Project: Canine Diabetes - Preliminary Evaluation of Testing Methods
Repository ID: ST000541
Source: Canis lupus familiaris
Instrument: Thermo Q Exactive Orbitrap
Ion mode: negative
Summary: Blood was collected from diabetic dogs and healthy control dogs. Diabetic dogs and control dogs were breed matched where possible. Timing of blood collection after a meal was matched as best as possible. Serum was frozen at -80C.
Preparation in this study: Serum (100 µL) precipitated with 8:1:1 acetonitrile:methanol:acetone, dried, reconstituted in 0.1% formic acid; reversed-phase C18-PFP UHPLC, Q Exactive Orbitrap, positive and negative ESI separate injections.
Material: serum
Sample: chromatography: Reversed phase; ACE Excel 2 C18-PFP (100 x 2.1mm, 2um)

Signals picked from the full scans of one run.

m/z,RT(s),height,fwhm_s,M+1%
172.0614,187,7.9e4,4,-
89.0096,189,2.3e5,7,-
265.0927,189,6.5e5,4,12
255.0639,189,1.2e5,4,16
89.0752,190,1.1e5,2,-
117.0192,190,9.7e4,12,-
197.0314,190,1.7e5,4,-
88.9654,191,2.4e5,4,-
89.0096,193,2.4e5,7,-
92.0066,196,1.6e5,3,-
89.0747,197,1.4e5,2,-
88.8993,197,1.5e5,3,-
237.0913,197,9.1e4,4,-
89.0762,198,1.3e5,2,-
88.9007,199,9.1e4,3,-
192.0699,200,4.4e5,4,-
293.0656,200,9.9e4,3,-
92.0066,200,1.5e5,4,-
89.0747,200,1.2e5,2,-
266.9447,201,8.2e4,7,-
147.0663,201,3.9e5,4,-
100.9879,201,2.0e5,35,-
383.1221,201,4.6e5,4,20
238.0242,201,1.5e5,6,7
288.9496,201,1.0e5,5,-
325.9968,201,8.2e4,6,8
242.0669,201,2.9e5,4,11
132.9950,201,2.8e5,5,-
310.0244,201,2.4e5,5,-
210.9721,201,1.7e5,6,-
354.0141,201,1.1e5,5,17
186.0866,202,2.1e5,4,-
292.0439,202,8.5e4,5,-
316.0414,202,1.1e5,6,-
121.0295,204,1.3e5,21,-
88.9658,206,2.5e5,7,-
89.0099,208,2.3e5,6,-
89.0751,208,1.6e5,2,-
88.8989,208,1.0e5,2,-
92.0066,209,1.6e5,28,-
